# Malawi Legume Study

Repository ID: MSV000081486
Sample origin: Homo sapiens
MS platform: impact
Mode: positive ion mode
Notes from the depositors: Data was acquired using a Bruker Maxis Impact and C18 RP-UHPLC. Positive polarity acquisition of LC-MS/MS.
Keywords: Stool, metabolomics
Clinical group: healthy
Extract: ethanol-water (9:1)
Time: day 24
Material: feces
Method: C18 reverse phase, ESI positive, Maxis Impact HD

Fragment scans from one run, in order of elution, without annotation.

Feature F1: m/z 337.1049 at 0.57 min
abundant, > 30 %: 337.1044
less abundant, 10–30 %: 85.0275,190.0348,201.7886,214.0323,237.0594,260.2627,314.0500
low abundance, ≤ 10 %: 158.0352,190.0878,232.9856,246.9492,262.0081,289.9767,301.9704,313.2045,330.8680,331.2202

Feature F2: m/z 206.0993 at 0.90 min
abundant, > 30 %: 146.0602,188.0700
less abundant, 10–30 %: 118.0653,144.0823
low abundance, ≤ 10 %: 115.0535,117.0590,119.0677,130.0630,131.9081,134.9299,143.0728,147.0652,159.0910,170.0552,174.9838,189.0709,190.0746

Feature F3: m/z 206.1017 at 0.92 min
abundant, > 30 %: 146.0599,188.0709
less abundant, 10–30 %: 118.0655,144.0801,159.0907
low abundance, ≤ 10 %: 115.0551,117.0564,130.0648,132.0768,142.0655,143.0727,147.0651,189.0755,197.0064

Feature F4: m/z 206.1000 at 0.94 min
abundant, > 30 %: 188.0708
less abundant, 10–30 %: 144.0795,146.0604,189.0742
low abundance, ≤ 10 %: 117.0596,118.0638,143.0716,147.0632,159.0899,170.0588

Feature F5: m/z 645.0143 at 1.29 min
abundant, > 30 %: 289.8609,293.9136,320.9349,327.9339,337.2057,400.9826,418.7148,480.5010,480.8609,504.5447,533.9771,539.8596,577.1434,579.4272,601.4758,622.0359,622.0648,645.0067

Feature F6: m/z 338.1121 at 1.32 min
abundant, > 30 %: 105.0391,146.0552,166.0783,206.1255,230.9391,235.9535,239.0189,294.1279,313.2265,330.1205,336.2200,338.1154
less abundant, 10–30 %: 107.0486,206.0738,231.0065,268.9907,307.9259,317.0046

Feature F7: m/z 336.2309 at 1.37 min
abundant, > 30 %: 113.0741,140.0153,146.0610,146.9545,149.0625,179.0539,187.1169,201.8971,203.0634,206.1043,219.7882,237.9263,248.0851,248.8901,291.0078,301.1741,316.9443,320.2175

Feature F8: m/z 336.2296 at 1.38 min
abundant, > 30 %: 219.1670,223.0879,249.8873,250.9345,270.0710,273.0113,276.9037,277.0140,280.9417,292.8955,292.9559,293.1259,294.9576,304.0724,311.8577,313.2040,333.8340,333.9164

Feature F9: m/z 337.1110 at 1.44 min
abundant, > 30 %: 206.1190
less abundant, 10–30 %: 136.0767,149.0575,175.9924,199.0364,207.1141,208.9708,211.1541,219.0145,239.0174,256.9662,258.9380,271.0902,308.9113,309.0397,331.1394,332.9389,335.1886

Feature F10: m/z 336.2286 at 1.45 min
abundant, > 30 %: 206.1157,336.2327
less abundant, 10–30 %: 84.9554,122.0642,154.9907,167.9989,207.1361,217.9918,281.9347,290.9495,294.1084,303.9558,312.2368,313.9114,314.0297,322.9519,326.3773,331.2191

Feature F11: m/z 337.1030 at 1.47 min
abundant, > 30 %: 337.1045
less abundant, 10–30 %: 206.1188
low abundance, ≤ 10 %: 114.0896,147.0470,149.0600,173.1270,229.0573,233.9657,250.9398,270.9062,273.1231,293.9970,294.9347,301.9458,331.2218,333.0192,335.2009,335.2296

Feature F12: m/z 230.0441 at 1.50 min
abundant, > 30 %: 230.0434
less abundant, 10–30 %: 213.1064,227.9904
low abundance, ≤ 10 %: 97.9926,124.0194,125.9892,151.0762,156.9742,169.0046,172.0061,182.9965,188.0029,200.0885,203.0187,219.0175,219.0525,221.0308,226.0444

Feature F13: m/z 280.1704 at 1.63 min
abundant, > 30 %: 145.0313,177.0546
less abundant, 10–30 %: 103.1221,178.0576,280.1729
low abundance, ≤ 10 %: 118.0432,129.1043,146.0310,147.0421,149.0599,189.1190,201.0116,216.0284,245.2276,245.9508,255.9900,257.9540,258.0940

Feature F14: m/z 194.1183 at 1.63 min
abundant, > 30 %: 135.0449,194.1199
less abundant, 10–30 %: 111.9582,174.0310,190.1068
low abundance, ≤ 10 %: 89.0615,116.9947,142.9801,143.0462,143.9721,162.0576,164.9860,175.0294,187.9970,192.0163

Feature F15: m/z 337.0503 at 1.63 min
abundant, > 30 %: 87.0431,130.0591,140.0684,149.0596,171.1322,206.1199,206.9332,235.0603,237.0286,242.9631,275.0239,277.9860,282.0283,282.9449,283.0311,294.9956,319.2063,331.2104

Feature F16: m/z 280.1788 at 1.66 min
abundant, > 30 %: 177.0547
less abundant, 10–30 %: 145.0273,178.0588
low abundance, ≤ 10 %: 86.0997,99.9854,103.1228,125.1340,146.0327,165.1277,169.9242,174.1522,182.9979,189.0231,201.9684,212.8960,232.9387,262.1515,271.9029

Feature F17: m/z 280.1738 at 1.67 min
abundant, > 30 %: 145.0260,177.0541
less abundant, 10–30 %: 117.0346
low abundance, ≤ 10 %: 94.0667,107.0247,112.9887,142.9636,149.0204,149.0575,208.0414,214.0517,236.0362,238.9456,257.0306,258.0355,262.2182,264.9347,275.9246

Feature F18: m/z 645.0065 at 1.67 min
abundant, > 30 %: 83.0244,185.2091,191.0445,259.0751,282.0313,296.0640,360.9862,377.0939,413.5072,440.8633,513.2326,515.7242,537.3686,539.2439,560.4756,587.2788,606.3270,645.0028

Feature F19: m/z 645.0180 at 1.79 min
abundant, > 30 %: 425.9148,457.3529,512.9932,602.0358,645.0096
less abundant, 10–30 %: 127.0372,359.2397,369.8493,413.9376,449.3116,458.3060,468.9640,514.3643,534.3155,547.4048,556.3364,560.1592,578.5860

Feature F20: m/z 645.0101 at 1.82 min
abundant, > 30 %: 133.0818,150.0634,212.9478,431.8385,436.3815,451.9715,454.3733,478.8559,508.0927,535.1509,558.8655,559.0509,560.7244,584.6624,603.7031,604.0385,607.3721,645.0156

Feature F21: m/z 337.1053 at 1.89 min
abundant, > 30 %: 337.1051
less abundant, 10–30 %: 120.0805
low abundance, ≤ 10 %: 111.0432,130.0678,140.0015,140.0698,201.0133,215.0025,219.1546,235.9844,247.1424,249.0287,294.9889,301.0060,306.0494,312.9727,315.1703,329.6701

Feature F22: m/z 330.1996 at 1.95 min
abundant, > 30 %: 86.0976,156.0776,183.1512,274.1563
less abundant, 10–30 %: 98.0605,121.1000,126.0536,149.0592,163.9832,166.0489,167.0681,169.1291,195.1097,211.1480,219.0821,250.9089,286.0899,327.6628

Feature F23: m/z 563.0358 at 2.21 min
abundant, > 30 %: 293.0151
less abundant, 10–30 %: 294.0193,295.0143
low abundance, ≤ 10 %: 152.0572,156.0092,177.0296,237.2670,271.0420,313.0228,334.9512,337.1100,344.9969,363.0111,461.5249,480.0207,496.0757,505.1611,546.8721

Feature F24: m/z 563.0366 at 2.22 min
abundant, > 30 %: 293.0127
less abundant, 10–30 %: 271.0284,294.0130,295.0077
low abundance, ≤ 10 %: 108.0438,156.0141,292.9211,296.0101,311.0222,344.9914,348.8681,363.0202,387.9008,408.8152,436.9261,461.3701,464.1345,467.7538

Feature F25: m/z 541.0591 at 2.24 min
abundant, > 30 %: 156.0121,271.0327
less abundant, 10–30 %: 92.0492
low abundance, ≤ 10 %: 124.0404,157.0137,176.9790,219.0854,269.8701,272.0300,273.0276,345.0001,401.0011,404.0154,441.1577,452.9711,461.6756,464.9242,532.3671

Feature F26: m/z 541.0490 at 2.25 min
abundant, > 30 %: 156.0109,271.0356
less abundant, 10–30 %: 155.9874,157.0225,252.9808,339.0070,341.0439,365.0446,402.4645,407.0369,426.9808,440.6588,477.1246,490.2012
low abundance, ≤ 10 %: 154.9440,265.2902,339.9913,508.0682

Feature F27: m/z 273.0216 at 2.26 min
abundant, > 30 %: 156.0117,157.0151
less abundant, 10–30 %: 92.0485,108.0443,158.0081,271.0316
low abundance, ≤ 10 %: 93.0553,94.0529,109.0474,110.0619,118.0244,123.0709,125.9681,153.0636,159.0028,195.0289,247.0882,270.9652

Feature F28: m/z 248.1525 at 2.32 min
abundant, > 30 %: 155.1177,225.0904,229.2010,248.1529
less abundant, 10–30 %: 119.0474,120.0574,178.0582,190.1058
low abundance, ≤ 10 %: 94.1028,131.0485,164.0384,166.1051,179.0903,183.0462,210.0678,226.0632,226.1002,229.1263

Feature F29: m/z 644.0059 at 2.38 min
abundant, > 30 %: 644.0131
less abundant, 10–30 %: 242.0693,317.1267,359.9976,386.1222,498.4865,561.2022,571.4257
low abundance, ≤ 10 %: 199.0846,218.9477,338.0818,366.9882,376.9635,437.1787,453.1538,457.9749,538.9183,641.0198

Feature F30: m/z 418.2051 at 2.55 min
abundant, > 30 %: 123.0438,165.0552,187.9630,236.1277,253.1576,254.1532,418.2047
less abundant, 10–30 %: 121.0645,175.1492,177.0109,178.9336,193.0849,289.3619,297.8285,319.1060,345.1960,374.9602,399.0864

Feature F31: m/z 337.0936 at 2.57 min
abundant, > 30 %: 79.0527,97.0619,120.0838,137.0828,144.0817,159.0043,186.0162,196.9478,219.0333,238.9305,246.0390,262.1172,270.8752,288.9009,306.9171,310.9181,314.9438,316.0796

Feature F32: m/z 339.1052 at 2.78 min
abundant, > 30 %: 337.1063
less abundant, 10–30 %: 129.1081,153.1403,177.0560,178.9182
low abundance, ≤ 10 %: 124.9905,154.9404,169.1015,199.0688,220.9418,224.9377,226.0996,274.9673,281.1610,291.9691,293.0493,307.0064,337.2106

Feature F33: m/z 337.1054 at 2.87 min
abundant, > 30 %: 337.1039
less abundant, 10–30 %: 162.9264
low abundance, ≤ 10 %: 132.1071,197.1019,209.1737,221.0290,229.0635,233.1552,252.0244,262.9950,279.0498,281.9188,282.0906,284.0853,287.0348,296.6965,306.9504,331.2122

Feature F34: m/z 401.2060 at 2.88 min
abundant, > 30 %: 236.1263,237.1592,253.1539,401.2112
less abundant, 10–30 %: 121.0667,138.1330,143.1196,149.0616,220.1301,223.0087,237.1376,238.1617,248.8705,317.8169,355.1236,356.9963,368.1521,386.8834

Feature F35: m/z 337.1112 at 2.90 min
abundant, > 30 %: 91.0573,123.0492,129.0701,135.0535,164.0685,176.1052,177.0176,199.9834,208.0471,219.0114,255.0014,284.0002,287.0908,290.9391,299.0167,318.1133,320.9981,331.2117

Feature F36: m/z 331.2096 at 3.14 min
abundant, > 30 %: 331.2100
less abundant, 10–30 %: 105.0399,149.0579,283.0233,291.0407,306.1432,329.1765
low abundance, ≤ 10 %: 124.1239,125.0227,139.0415,206.9797,253.0335,256.9437,289.0194,292.9905,297.0187,309.9069,321.1059

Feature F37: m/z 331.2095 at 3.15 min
abundant, > 30 %: 331.2106
less abundant, 10–30 %: 329.1930
low abundance, ≤ 10 %: 89.0610,118.9786,123.0767,130.0560,139.1146,161.0101,176.0788,180.0406,196.1047,201.0070,295.0142,295.9082,298.0002,299.0772,303.9561,313.1782

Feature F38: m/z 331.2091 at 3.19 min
abundant, > 30 %: 331.2108
less abundant, 10–30 %: 149.0589,209.1133,301.1361,318.1200
low abundance, ≤ 10 %: 116.0020,130.8903,175.0250,198.1033,242.9107,248.9391,250.9344,251.0353,266.9170,286.9016,326.8849

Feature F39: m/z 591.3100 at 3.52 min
abundant, > 30 %: 343.1688,591.3161
less abundant, 10–30 %: 344.1722,448.5188,464.2192,467.2393,507.6987,589.2914
low abundance, ≤ 10 %: 89.0537,200.9715,207.0713,265.1425,297.0369,389.4579,440.9713,504.2326,538.3833,569.0004

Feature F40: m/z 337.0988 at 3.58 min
abundant, > 30 %: 84.9585,116.9790,175.0432,194.9628,209.1075,246.9896,317.1190,324.1456,334.9753,335.1826
less abundant, 10–30 %: 163.0771,203.0281,252.0341,258.8256,259.1255,269.0855,303.0996,331.0234

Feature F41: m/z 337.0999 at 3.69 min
abundant, > 30 %: 82.9454,125.0806,177.0926,221.9372,238.8736,255.0533,259.0838,262.1047,266.8660,277.1610,277.2177,292.1006,293.0810,304.9302,306.1356,317.1283,324.1412,325.1524

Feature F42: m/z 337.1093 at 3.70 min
abundant, > 30 %: 337.1058
less abundant, 10–30 %: 324.1423
low abundance, ≤ 10 %: 99.9882,178.0125,201.0577,211.0057,220.0238,225.9618,228.2778,275.9496,279.0976,289.9453,297.0454,303.2477,306.9656,318.8851,321.3063,331.2146

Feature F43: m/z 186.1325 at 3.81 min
abundant, > 30 %: 163.1147
less abundant, 10–30 %: 145.1036,163.9326,181.1097,181.1277,181.9521,186.1306
low abundance, ≤ 10 %: 79.0204,84.9600,127.0953,128.9826,144.0076,159.0101,162.9807,163.0027,164.0438,170.0419,179.9815

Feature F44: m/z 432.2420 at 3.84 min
abundant, > 30 %: 432.2420
less abundant, 10–30 %: 140.0621,173.0444,314.1501,351.2270,354.0829,367.8464,380.3091,405.9603,410.1389,411.2209,414.2201,417.2630,430.2242
low abundance, ≤ 10 %: 86.0052,151.1105,335.1003,347.1902

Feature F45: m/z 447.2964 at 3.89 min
abundant, > 30 %: 447.2929
less abundant, 10–30 %: 177.0275,291.1913
low abundance, ≤ 10 %: 97.9910,135.1770,136.0618,181.0091,246.0946,268.8465,279.0086,292.2073,352.0530,358.1759,369.2804,420.5138,422.9097,425.2137,430.4253

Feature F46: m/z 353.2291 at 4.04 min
abundant, > 30 %: 353.2317
low abundance, ≤ 10 %: 170.1116,199.1490,199.9960,205.9874,233.1191,246.1460,259.1652,284.0237,284.8312,290.0750,293.0029,308.9064,330.0641,331.0327,335.2079,338.7131,351.6669

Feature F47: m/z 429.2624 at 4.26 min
abundant, > 30 %: 429.2575
low abundance, ≤ 10 %: 98.9735,129.1024,177.1229,203.1278,212.1264,249.0482,271.0626,280.3293,294.2424,302.9680,307.0340,308.9590,340.1072,361.9751,386.4077,387.0122,411.1350

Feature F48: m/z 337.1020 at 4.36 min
abundant, > 30 %: 337.1065
less abundant, 10–30 %: 244.9711,303.7143
low abundance, ≤ 10 %: 119.0862,163.9708,202.9477,222.0692,239.1254,243.0804,244.0403,280.9522,307.6636,309.8652,313.2021,321.1687,321.6666,325.9996,335.0623

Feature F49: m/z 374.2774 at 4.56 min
abundant, > 30 %: 355.2638
less abundant, 10–30 %: 245.1552,356.2672,374.2793
low abundance, ≤ 10 %: 145.1020,159.1175,171.1169,199.1472,211.1478,213.1637,215.1791,227.1793,239.1781,247.1680,254.2040,319.2418,337.2534,357.2744

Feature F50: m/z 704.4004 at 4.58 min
abundant, > 30 %: 704.4023
less abundant, 10–30 %: 146.0621,147.0673,155.0820,196.0699,219.0462,222.1858,223.0845,245.1291,310.1785,336.1576,455.2234,466.1974,555.3177,604.5357,624.5097,690.8510,702.3975

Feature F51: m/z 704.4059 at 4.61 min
abundant, > 30 %: 704.4001
less abundant, 10–30 %: 129.1041,146.0606,184.0692,250.1832,257.9961,290.1539,303.1388,332.7010,368.9564,398.2150,410.2097,455.2041,504.0833,643.9891,645.0255,665.5804
low abundance, ≤ 10 %: 245.1200

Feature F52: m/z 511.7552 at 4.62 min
abundant, > 30 %: 500.2464,500.7486
less abundant, 10–30 %: 279.0391,335.0307,481.0901,501.2467
low abundance, ≤ 10 %: 133.1009,161.1314,170.9974,175.1494,189.0026,261.0249,271.0607,425.0867,491.2430,491.7415,501.7457,511.7560

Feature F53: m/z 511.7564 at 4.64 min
abundant, > 30 %: 500.2470,500.7464
less abundant, 10–30 %: 279.0375,481.0922,501.2505
low abundance, ≤ 10 %: 147.1168,158.9975,201.0100,261.0273,293.0199,335.0374,407.0766,425.0975,491.2512,491.4899,491.7508,492.4493,501.7548

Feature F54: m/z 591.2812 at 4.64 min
abundant, > 30 %: 146.0583,203.0832,327.2065,343.1713,384.1534,591.2895
less abundant, 10–30 %: 118.0606,180.1031,180.1382,208.1360,236.1012,265.0927,282.1107,327.1373,339.1349,353.1851,385.1521,589.2933

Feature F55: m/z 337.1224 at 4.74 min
abundant, > 30 %: 124.1098,124.9932,146.0732,149.0529,166.0786,193.0521,205.0093,207.0714,207.1141,207.1807,216.9121,218.8665,243.8774,250.8760,282.1054,299.9915,332.2126,335.2158

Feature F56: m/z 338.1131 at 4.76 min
abundant, > 30 %: 115.0490,154.9431,196.8771,201.0194,233.8493,250.9412,275.0950,275.1958,277.2922,287.0125,289.1410,293.1754,303.1523,314.0808,319.2898,328.0708,334.9793,336.2345

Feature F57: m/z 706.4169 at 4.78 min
abundant, > 30 %: 706.4190
less abundant, 10–30 %: 129.1000,184.0735,232.8935,273.1337,290.1523,293.1556,310.1790,455.2134,456.2231,644.0200
low abundance, ≤ 10 %: 142.9380,228.0984,271.1551,333.1857,568.1591,631.0841,703.3992

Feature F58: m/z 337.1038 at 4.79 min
abundant, > 30 %: 337.1043
less abundant, 10–30 %: 335.2152
low abundance, ≤ 10 %: 126.0917,143.0852,153.0526,156.8283,182.9998,223.0049,243.9124,253.0048,262.0390,268.9559,279.8893,313.2094,315.1446,321.2126,322.2898,331.2198

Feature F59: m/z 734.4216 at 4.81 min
abundant, > 30 %: 734.4272
low abundance, ≤ 10 %: 139.0375,193.0205,201.0125,210.9879,292.9728,305.1268,361.9665,445.2107,466.2238,517.5760,550.9057,612.7612,645.3163,663.7220,671.1088,690.5748,732.4152

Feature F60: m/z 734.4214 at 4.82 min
abundant, > 30 %: 734.4254
less abundant, 10–30 %: 438.2198,466.2121,732.4142
low abundance, ≤ 10 %: 112.0841,141.0671,187.0946,278.9497,609.0750,646.4268,660.9764,661.0148,671.9965,688.4161,697.2786,701.0502,708.9651,717.3994

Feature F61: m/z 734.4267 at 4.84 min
abundant, > 30 %: 734.4233
less abundant, 10–30 %: 568.2084,716.5813,732.4085
low abundance, ≤ 10 %: 178.8918,227.1190,346.4151,350.2649,362.1586,381.0904,466.2171,476.0648,604.4447,621.9545,626.8657,642.5552,677.9583,692.9766

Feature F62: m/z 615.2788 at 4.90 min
abundant, > 30 %: 615.2849
less abundant, 10–30 %: 182.1623,339.1895,349.1082,452.0382,511.1994
low abundance, ≤ 10 %: 309.0983,350.1981,353.8248,453.2270,491.9727,492.2778,506.9262,513.5294,550.3839,569.2558,589.2788,590.9501

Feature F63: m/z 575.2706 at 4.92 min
abundant, > 30 %: 481.0828,563.2650,563.7667
less abundant, 10–30 %: 85.0302,185.0117,274.8514,279.0386,426.1092,564.2653,564.7634
low abundance, ≤ 10 %: 121.9900,127.0414,147.0106,247.1298,295.0611,326.1061,425.0936,482.0838

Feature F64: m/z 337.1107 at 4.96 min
abundant, > 30 %: 118.9204,169.0969,170.0111,180.0902,222.0068,226.9748,280.0766,285.0590,286.1175,293.0504,295.0569,297.0094,312.9082,316.1238,321.2771,325.1496,326.0794,329.0341

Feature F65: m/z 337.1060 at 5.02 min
abundant, > 30 %: 337.1041
less abundant, 10–30 %: 311.0305,331.2093,335.2165
low abundance, ≤ 10 %: 167.0690,184.9977,215.0864,229.0188,243.0092,247.1245,253.9411,269.0475,295.2039,313.0215,315.1123,316.1261,316.9853,335.1522

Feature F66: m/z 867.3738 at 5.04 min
abundant, > 30 %: 453.1671
less abundant, 10–30 %: 454.1705,455.1722
low abundance, ≤ 10 %: 192.0003,203.0258,270.9167,437.1935,442.8432,453.0858,454.0952,454.2361,456.1632,506.7364,521.7744,682.0271,716.3970,753.3929,859.8249

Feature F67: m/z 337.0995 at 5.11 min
abundant, > 30 %: 83.0884,137.0033,182.0352,187.0907,193.1545,204.9839,213.0070,227.1210,242.1213,243.0419,265.1229,274.0348,293.9921,296.9835,303.9667,317.1295,326.1385,335.2220

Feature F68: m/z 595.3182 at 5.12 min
abundant, > 30 %: 203.0817,384.1526,595.3145
less abundant, 10–30 %: 146.0580,208.0636,223.0756,282.1187,294.1286,297.1246,344.0460,344.1704,355.2666,357.2153,561.5184,566.0093,592.3261
low abundance, ≤ 10 %: 118.0655,462.2999

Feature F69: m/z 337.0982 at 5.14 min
abundant, > 30 %: 96.0792,104.1068,112.9838,165.0688,176.0222,177.1531,201.0630,232.0745,242.9990,248.0933,270.0034,292.9418,304.0964,312.9615,313.2108,317.1368,323.1847,335.1824

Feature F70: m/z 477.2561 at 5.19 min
abundant, > 30 %: 449.2606,450.2653,467.2713
less abundant, 10–30 %: 413.2368,431.2421
low abundance, ≤ 10 %: 363.2508,395.2265,399.6529,414.2344,432.2504,433.2571,435.2411,439.0060,447.1823,449.1402,451.2623,468.2787,475.2533

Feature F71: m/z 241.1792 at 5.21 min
abundant, > 30 %: 241.1773
low abundance, ≤ 10 %: 122.0499,123.0134,140.9730,211.9843,213.0068,217.1066,218.0125,223.2069,228.8935

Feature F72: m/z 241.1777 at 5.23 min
abundant, > 30 %: 241.1779
low abundance, ≤ 10 %: 99.1176,113.0968,127.1112,131.0302,143.0493,161.0160,180.9734,182.0106,184.1788,211.0355,213.0354,215.9905,218.1283,221.1569,222.8974,226.1568,236.9943

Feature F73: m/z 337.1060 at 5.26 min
abundant, > 30 %: 337.1046
low abundance, ≤ 10 %: 186.8775,209.0207,214.1475,215.0033,231.1128,253.9077,272.2752,274.0663,298.0746,307.9236,312.9141,317.0252,317.1434,325.9797,331.1513,331.2245,335.2192

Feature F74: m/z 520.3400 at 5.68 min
abundant, > 30 %: 184.0743,520.3450
less abundant, 10–30 %: 125.0039
low abundance, ≤ 10 %: 186.0787,197.9813,205.0857,212.0034,226.0868,263.0839,272.8875,318.8040,357.3258,372.2625,372.7179,465.1021,476.1252,488.9975,500.0311
